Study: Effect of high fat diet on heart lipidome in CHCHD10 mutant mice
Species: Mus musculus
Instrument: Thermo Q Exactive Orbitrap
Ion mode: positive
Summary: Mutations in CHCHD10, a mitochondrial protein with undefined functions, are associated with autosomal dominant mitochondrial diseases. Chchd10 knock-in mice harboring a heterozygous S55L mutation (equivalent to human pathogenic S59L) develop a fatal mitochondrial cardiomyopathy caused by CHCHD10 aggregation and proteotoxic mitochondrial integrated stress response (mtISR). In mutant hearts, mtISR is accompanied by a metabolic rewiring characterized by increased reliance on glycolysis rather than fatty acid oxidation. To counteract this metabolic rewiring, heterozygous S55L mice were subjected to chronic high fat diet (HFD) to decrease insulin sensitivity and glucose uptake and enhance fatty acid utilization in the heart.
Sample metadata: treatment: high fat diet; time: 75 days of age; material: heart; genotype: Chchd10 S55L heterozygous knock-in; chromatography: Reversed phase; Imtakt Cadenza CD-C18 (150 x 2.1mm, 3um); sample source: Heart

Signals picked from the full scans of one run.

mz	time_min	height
826.478	15.48	3.1e5
785.468	15.50	1.4e6
724.630	15.50	3.9e5
876.457	15.52	2.5e5
791.479	15.54	1.5e6
720.496	15.54	1.4e6
1046.660	15.54	4.6e5
742.477	15.54	3.7e5
468.514	15.54	2.3e5
904.588	15.56	1.3e6
741.554	15.56	1.1e6
1167.703	15.56	9.2e5
909.546	15.56	7.9e5
569.363	15.56	6.2e5
887.561	15.56	5.6e5
578.513	15.56	3.0e5
807.455	15.56	2.5e5
1189.687	15.56	2.4e5
553.389	15.57	2.0e6
576.467	15.57	1.9e6
632.528	15.57	1.0e6
627.534	15.57	1.0e6
575.445	15.57	4.8e5
589.461	15.57	3.6e5
604.497	15.57	3.4e5
601.519	15.59	2.2e6
613.519	15.59	1.3e6
1197.746	15.59	1.1e6
618.512	15.59	7.6e5
569.384	15.59	5.3e5
750.504	15.59	4.7e5
313.273	15.59	2.2e5
912.573	15.59	2.2e5
890.574	15.61	1.4e6
895.530	15.61	1.1e6
592.461	15.61	7.2e5
837.519	15.61	3.2e5
888.565	15.61	2.7e5
570.366	15.61	2.6e5
795.514	15.63	1.1e6
564.429	15.63	1.1e6
773.533	15.63	6.0e5
817.495	15.63	2.2e5
788.558	15.65	4.8e6
814.537	15.65	3.1e6
1163.741	15.65	4.2e5
838.571	15.65	3.9e5
548.540	15.65	3.7e5
585.359	15.65	3.3e5
1181.751	15.67	5.7e6
816.588	15.67	5.3e6
714.506	15.67	2.4e6
728.604	15.67	8.4e5
836.515	15.67	6.1e5
710.593	15.67	4.3e5
777.611	15.67	3.0e5
810.533	15.69	7.6e5
736.487	15.69	4.7e5
822.598	15.69	3.8e5
890.652	15.69	3.5e5
799.517	15.71	1.1e6
657.234	15.71	3.8e5
777.536	15.73	5.8e6
802.477	15.73	2.1e6
740.558	15.73	1.7e6
880.581	15.73	1.3e6
793.510	15.73	7.5e5
623.503	15.73	4.8e5
933.509	15.73	2.2e5
754.550	15.75	1.8e6
808.486	15.75	1.0e6
820.582	15.75	9.9e5
815.487	15.75	2.7e5
746.512	15.77	9.4e5
827.597	15.77	3.6e5
798.504	15.77	3.4e5
794.511	15.79	9.7e5
750.562	15.79	4.0e5
768.493	15.79	2.9e5
828.494	15.79	2.6e5
714.542	15.79	2.4e5
800.580	15.79	2.3e5
339.289	15.81	2.7e6
797.529	15.81	2.0e6
792.575	15.81	1.7e6
776.523	15.81	1.6e6
775.546	15.81	1.4e6
819.510	15.81	3.0e5
876.622	15.81	2.8e5
863.513	15.81	2.5e5
611.540	15.81	2.3e5
870.539	15.83	3.6e6
776.557	15.83	2.1e6
812.516	15.83	1.3e6
939.543	15.83	1.2e6
572.523	15.83	2.4e5
734.576	15.85	7.8e5
760.487	15.85	3.0e5
354.372	15.85	2.4e5
913.525	15.87	2.8e6
766.572	15.87	1.8e6
836.596	15.87	1.3e6
837.546	15.87	7.3e5
961.672	15.87	5.6e5
850.605	15.87	5.3e5
754.616	15.87	3.4e5
738.504	15.89	2.6e6
462.146	15.89	1.5e6
896.534	15.89	1.5e6
829.055	15.91	2.5e6
890.523	15.91	9.5e5
811.589	15.93	5.1e6
806.714	15.94	3.4e6
601.520	15.94	2.0e6
602.520	15.96	1.4e6
806.692	15.98	5.2e6
445.120	15.98	1.7e6
818.563	15.98	1.6e6
790.574	16.02	3.6e6
825.538	16.02	1.9e6
627.535	16.02	1.5e6
569.541	16.06	1.9e6
791.576	16.10	2.4e6
758.579	16.10	1.7e6
904.590	16.10	1.2e6
816.590	16.12	1.4e6
814.536	16.14	1.2e6
896.534	16.14	1.1e6
422.762	16.14	7.0e5
628.536	16.14	5.8e5
599.502	16.16	9.2e5
905.591	16.16	7.3e5
762.502	16.17	3.8e6
764.557	16.17	3.7e6
864.619	16.17	1.0e6
817.590	16.17	9.6e5
480.549	16.17	7.6e5
745.555	16.17	6.6e5
716.559	16.17	5.9e5
933.545	16.19	4.5e6
831.559	16.19	2.1e6
841.557	16.19	1.1e6
847.533	16.19	7.7e5
888.569	16.19	6.0e5
850.607	16.19	5.5e5
870.537	16.21	2.8e6
714.508	16.21	1.2e6
696.493	16.21	7.1e5
786.597	16.21	4.4e5
831.567	16.23	1.7e6
778.477	16.23	5.2e5
794.509	16.25	4.2e6
913.527	16.25	2.3e6
884.612	16.25	1.7e6
939.541	16.25	7.2e5
955.526	16.25	6.4e5
810.479	16.25	6.3e5
553.388	16.25	3.3e5
778.575	16.27	3.2e6
715.508	16.27	5.8e5
532.411	16.27	5.4e5
718.535	16.29	3.7e5
886.624	16.31	2.9e5
792.589	16.33	5.3e6
728.518	16.33	4.5e6
744.494	16.33	1.1e6
1128.841	16.33	8.8e5
391.284	16.33	6.8e5
777.554	16.33	6.1e5
742.530	16.35	4.5e6
703.625	16.35	3.7e6
522.598	16.35	1.7e6
726.059	16.35	1.2e6
880.582	16.35	8.9e5
810.533	16.35	8.0e5
1076.840	16.35	5.8e5
787.526	16.35	5.5e5
722.547	16.37	7.1e5
816.549	16.37	5.9e5
730.029	16.37	3.8e5
794.567	16.41	3.5e6
796.584	16.41	2.6e6
818.606	16.41	1.3e6
804.589	16.41	1.2e6
812.541	16.41	8.8e5
722.511	16.41	6.9e5
704.629	16.43	2.0e6
752.521	16.43	1.3e6
880.507	16.43	9.7e5
721.585	16.43	6.9e5
531.408	16.45	1.8e6
862.556	16.45	8.9e5
276.933	16.45	3.0e5
874.495	16.48	3.0e6
760.626	16.48	2.1e6
752.557	16.48	1.4e6
754.534	16.48	1.2e6
388.342	16.48	7.3e5
766.573	16.50	4.4e6
746.513	16.52	5.4e6
